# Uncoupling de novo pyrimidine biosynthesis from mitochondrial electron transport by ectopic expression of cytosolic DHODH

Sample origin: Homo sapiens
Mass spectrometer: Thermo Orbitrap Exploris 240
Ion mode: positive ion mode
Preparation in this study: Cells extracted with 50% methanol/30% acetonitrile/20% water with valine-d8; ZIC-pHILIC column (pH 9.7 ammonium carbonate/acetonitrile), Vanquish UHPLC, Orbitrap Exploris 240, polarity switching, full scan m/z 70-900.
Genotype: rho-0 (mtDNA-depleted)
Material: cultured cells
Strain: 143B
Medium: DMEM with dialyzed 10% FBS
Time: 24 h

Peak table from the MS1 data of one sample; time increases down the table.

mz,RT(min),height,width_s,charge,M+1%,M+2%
373.138,5.49,8.0e4,19,-,-,-
203.139,5.50,4.8e5,14,1,10,-
185.165,5.50,7.7e4,24,-,-,-
301.111,5.50,5.7e4,14,-,-,-
244.079,5.52,3.2e5,22,-,-,-
119.083,5.52,1.3e5,15,-,-,-
224.128,5.52,5.7e4,11,-,-,-
193.118,5.54,6.1e4,14,-,-,-
159.113,5.54,5.7e4,18,-,-,-
125.130,5.55,6.0e5,7,-,-,-
356.218,5.55,4.6e5,16,1,19,-
195.123,5.55,4.1e5,15,-,-,-
162.050,5.55,2.0e5,17,-,-,-
423.183,5.55,7.6e4,31,-,-,-
411.286,5.55,7.6e4,13,-,-,-
257.125,5.55,6.6e4,36,-,-,-
107.967,5.55,5.8e4,33,-,-,-
400.115,5.55,5.5e4,14,-,-,-
228.123,5.55,5.4e4,22,-,-,-
212.101,5.57,1.3e5,17,-,-,-
378.133,5.57,1.3e5,15,-,-,-
174.039,5.57,6.7e4,13,-,-,-
226.107,5.57,6.5e4,20,-,-,-
213.092,5.57,5.6e4,23,-,-,-
190.108,5.58,1.0e6,6,-,-,-
72.082,5.58,1.5e5,6,-,-,-
787.605,5.58,8.7e4,18,-,-,-
319.055,5.58,7.7e4,27,-,-,-
72.082,5.58,7.4e4,11,-,-,-
125.130,5.60,7.1e5,4,1,14,19
86.060,5.60,3.1e5,203,-,-,-
130.086,5.60,1.9e5,15,-,-,-
212.102,5.60,1.2e5,15,-,-,-
520.333,5.60,7.4e4,7,-,-,-
309.161,5.60,7.0e4,14,-,-,-
808.585,5.60,6.7e4,14,-,-,-
225.168,5.60,5.9e4,64,-,-,-
167.163,5.60,5.4e4,14,-,-,-
732.554,5.61,2.1e5,18,-,-,-
760.586,5.61,1.9e5,19,1,52,-
758.570,5.61,1.2e5,18,1,49,-
62.098,5.61,9.1e4,10,-,-,-
782.324,5.61,8.4e4,5,-,-,-
168.069,5.61,7.4e4,19,-,-,-
335.279,5.61,6.4e4,116,-,-,-
786.601,5.63,1.2e5,19,-,-,-
307.185,5.63,7.3e4,20,-,-,-
118.093,5.63,6.5e4,8,-,-,-
387.180,5.63,6.5e4,14,-,-,-
126.143,5.63,5.8e4,8,-,-,-
118.091,5.63,5.6e4,14,-,-,-
244.118,5.63,5.5e4,46,-,-,-
364.268,5.64,3.3e5,15,1,19,-
79.125,5.64,1.6e5,14,-,-,-
260.197,5.64,1.6e5,15,-,-,-
196.080,5.64,1.5e5,26,-,-,-
253.130,5.64,9.4e4,21,-,-,-
240.096,5.64,8.3e4,30,-,-,-
257.075,5.64,8.1e4,10,-,-,-
381.188,5.64,6.7e4,20,-,-,-
508.347,5.64,5.5e4,10,-,-,-
170.100,5.66,2.0e5,17,-,-,-
213.095,5.66,1.5e5,24,-,-,-
208.170,5.68,2.3e5,18,-,-,-
212.090,5.68,1.5e5,26,-,-,-
212.088,5.68,1.2e5,10,-,-,-
212.105,5.68,5.5e4,16,-,-,-
203.103,5.69,1.5e5,31,-,-,-
146.165,5.69,1.3e5,51,-,-,-
419.336,5.69,5.5e4,13,-,-,-
288.203,5.71,6.0e5,20,-,-,-
95.060,5.74,5.7e4,50,-,-,-
166.072,5.75,3.1e5,14,-,-,-
220.925,5.75,6.0e4,35,-,-,-
188.054,5.77,1.3e5,14,-,-,-
289.206,5.77,7.8e4,20,-,-,-
200.027,5.77,5.7e4,7,-,-,-
144.982,5.78,8.8e4,53,-,-,-
335.985,5.78,7.6e4,9,-,-,-
365.106,5.80,1.1e5,47,-,-,-
195.123,5.81,4.6e5,13,-,-,-
116.067,5.81,4.2e5,14,-,-,-
116.068,5.83,1.2e6,6,-,-,-
190.107,5.83,8.5e5,6,-,-,-
116.062,5.83,2.3e5,7,-,-,-
684.203,5.83,1.0e5,25,-,-,-
124.897,5.83,8.0e4,26,-,-,-
337.983,5.83,6.3e4,11,-,-,-
169.017,5.85,7.0e4,13,-,-,-
116.077,5.86,2.2e5,19,-,-,-
116.063,5.86,2.0e5,7,-,-,-
116.084,5.86,1.6e5,6,-,-,-
116.053,5.86,1.4e5,7,-,-,-
116.058,5.86,1.0e5,9,-,-,-
498.281,5.86,9.7e4,12,-,-,-
282.120,5.88,1.2e5,17,-,-,-
126.895,5.88,7.6e4,27,-,-,-
178.035,5.88,5.8e4,15,-,-,-
453.047,5.88,5.7e4,12,-,-,-
117.068,5.89,7.5e5,7,-,-,-
